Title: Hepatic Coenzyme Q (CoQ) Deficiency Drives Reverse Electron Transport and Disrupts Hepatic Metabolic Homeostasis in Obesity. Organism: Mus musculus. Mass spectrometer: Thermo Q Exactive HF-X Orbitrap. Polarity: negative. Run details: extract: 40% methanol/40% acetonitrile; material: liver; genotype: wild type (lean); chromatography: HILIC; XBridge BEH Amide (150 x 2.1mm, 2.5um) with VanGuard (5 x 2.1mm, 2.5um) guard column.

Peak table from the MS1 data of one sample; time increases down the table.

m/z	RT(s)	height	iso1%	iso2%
335.936	260	2.8e4	-	-
99.926	260	2.6e4	-	-
173.057	260	2.2e4	-	-
104.035	260	1.7e4	-	-
149.046	260	1.6e4	-	-
215.129	260	1.3e4	-	-
164.000	262	1.7e5	-	-
124.032	262	7.5e4	-	-
340.020	262	6.9e4	-	-
376.969	262	6.6e4	-	-
246.003	262	6.6e4	10	-
375.950	262	4.1e4	-	-
252.066	262	3.8e4	-	-
139.051	262	2.8e4	-	-
187.098	262	2.6e4	-	-
123.981	262	2.5e4	-	-
416.961	262	2.5e4	-	-
523.965	262	2.4e4	-	-
310.997	263	9.0e4	-	-
123.983	263	7.6e4	-	-
345.098	263	3.3e4	-	-
604.990	263	2.0e4	-	-
127.007	265	2.9e4	-	-
690.014	265	2.6e4	-	-
124.084	265	2.3e4	-	-
793.047	265	2.0e4	-	-
545.011	265	1.6e4	-	-
124.033	266	1.6e5	-	-
103.957	266	1.6e5	-	-
418.001	266	1.5e5	-	-
312.087	266	1.2e5	12	-
521.033	266	9.8e4	-	-
123.982	266	9.2e4	-	-
543.015	266	8.3e4	-	-
123.957	266	6.9e4	-	-
124.058	266	6.8e4	-	-
564.998	266	6.6e4	-	-
499.052	266	5.9e4	-	-
316.035	266	5.0e4	-	-
457.993	266	4.5e4	-	-
236.879	266	4.1e4	-	-
238.878	266	4.1e4	-	-
668.030	266	3.8e4	-	-
646.048	266	3.3e4	-	-
181.917	266	2.8e4	-	-
81.953	266	2.7e4	-	-
411.984	266	2.7e4	-	-
396.019	266	2.5e4	-	-
124.024	266	2.4e4	-	-
123.991	266	2.4e4	-	-
156.001	266	2.4e4	-	-
771.065	266	2.2e4	-	-
815.029	266	2.1e4	-	-
711.995	266	2.0e4	-	-
114.936	266	1.9e4	-	-
99.972	266	1.9e4	-	-
523.029	266	1.8e4	-	-
419.997	266	1.8e4	-	-
223.904	266	1.7e4	-	-
298.024	266	1.7e4	-	-
558.980	266	1.7e4	-	-
175.073	266	1.6e4	-	-
80.965	266	1.6e4	-	-
171.958	266	1.4e4	-	-
487.142	266	1.4e4	-	-
223.933	266	1.4e4	-	-
123.983	267	1.6e5	-	-
149.109	267	1.1e5	-	-
124.031	267	7.2e4	-	-
105.955	267	7.2e4	-	-
347.113	267	5.1e4	-	-
106.981	267	4.3e4	-	-
146.908	267	4.1e4	-	-
165.019	267	3.5e4	-	-
207.014	267	3.1e4	-	-
221.906	267	2.8e4	-	-
277.084	267	2.7e4	-	-
286.978	267	2.5e4	-	-
346.990	267	2.3e4	-	-
125.072	267	2.3e4	-	-
267.091	267	2.0e4	-	-
272.003	267	1.9e4	-	-
212.835	267	1.8e4	-	-
269.076	267	1.6e4	-	-
207.927	267	1.5e4	-	-
321.088	267	1.5e4	-	-
205.160	267	1.5e4	-	-
638.113	267	1.4e4	-	-
124.057	268	4.8e4	-	-
273.886	268	3.3e4	-	-
145.062	268	3.2e4	-	-
334.069	268	3.2e4	-	-
222.098	268	2.6e4	-	-
169.062	268	1.8e4	-	-
212.091	269	9.0e4	-	-
535.080	269	2.7e4	-	-
513.098	269	2.4e4	-	-
140.987	269	2.4e4	-	-
127.051	269	1.6e4	-	-
124.025	269	1.4e4	-	-
111.020	271	2.4e4	-	-
116.072	271	1.6e4	-	-
170.080	271	1.4e4	-	-
123.931	272	6.6e4	-	-
124.083	272	6.1e4	-	-
241.087	272	4.2e4	-	-
102.056	272	4.1e4	-	-
123.958	272	3.2e4	-	-
204.971	272	2.1e4	-	-
347.051	272	1.6e4	-	-
287.052	274	5.0e4	-	-
195.051	274	3.9e4	-	-
214.833	274	1.8e4	-	-
166.984	274	1.6e4	-	-
96.977	275	3.4e4	-	-
207.990	275	3.2e4	-	-
141.078	275	1.8e4	-	-
229.972	275	1.5e4	-	-
198.966	275	1.5e4	-	-
149.945	276	1.3e5	-	-
82.030	276	1.1e5	-	-
87.045	276	7.2e4	-	-
95.980	276	5.5e4	-	-
311.975	276	5.1e4	-	-
246.981	276	4.8e4	-	-
135.093	276	3.9e4	-	-
204.971	276	3.1e4	-	-
182.922	276	3.1e4	-	-
263.013	276	2.4e4	-	-
180.943	276	2.2e4	-	-
148.907	276	1.9e4	-	-
158.993	276	1.5e4	-	-
81.046	276	1.5e4	-	-
221.031	276	1.4e4	-	-
254.961	277	2.9e4	-	-
351.967	277	2.2e4	-	-
236.916	277	1.9e4	-	-
270.943	277	1.5e4	-	-
178.979	277	1.5e4	-	-
120.017	279	2.1e4	-	-
328.984	280	2.1e4	-	-
335.936	280	1.5e4	-	-
204.971	281	3.1e4	-	-
180.814	281	1.4e4	-	-
286.974	281	1.4e4	-	-
258.987	281	1.4e4	-	-
272.883	283	3.7e4	-	-
269.964	283	3.5e4	-	-
236.953	283	2.9e4	-	-
181.966	283	2.9e4	-	-
393.978	283	2.0e4	-	-
136.991	283	1.5e4	-	-
173.958	284	9.9e4	-	-
140.986	284	3.8e4	-	-
195.906	284	3.8e4	-	-
230.047	284	3.5e4	-	-
458.971	284	1.9e4	-	-
410.009	284	1.8e4	-	-
345.016	284	1.6e4	-	-
221.105	284	1.5e4	-	-
328.006	285	3.1e4	-	-
127.001	285	2.9e4	-	-
155.947	285	2.5e4	-	-
295.040	285	1.5e4	-	-
156.944	285	1.5e4	-	-
123.957	286	3.3e4	-	-
141.048	286	3.2e4	-	-
523.965	286	1.8e4	-	-
118.927	286	1.4e4	-	-
232.925	289	1.1e5	-	-
232.979	289	6.2e4	-	-
175.953	289	2.8e4	-	-
135.971	289	2.2e4	-	-
134.894	289	2.1e4	-	-
233.924	289	1.8e4	-	-
292.946	289	1.7e4	-	-
208.985	291	1.6e5	-	-
112.923	291	1.2e5	-	-
196.994	291	1.1e5	-	-
124.033	291	1.1e5	-	-
208.935	291	8.7e4	-	-
123.981	291	4.2e4	-	-
196.025	291	3.9e4	-	-
198.990	291	3.3e4	-	-
181.917	291	3.0e4	-	-
210.932	291	2.8e4	-	-
234.921	291	2.7e4	-	-
286.912	291	2.6e4	-	-
123.996	291	2.5e4	-	-
475.003	291	1.7e4	-	-
156.943	291	1.6e4	-	-
182.922	294	4.2e4	-	-
340.020	295	8.2e4	-	-
123.957	295	6.0e4	-	-
257.974	295	2.8e4	-	-
453.927	295	2.5e4	-	-
119.976	295	2.2e4	-	-
304.980	295	1.9e4	-	-
468.986	295	1.8e4	-	-
403.992	295	1.8e4	-	-
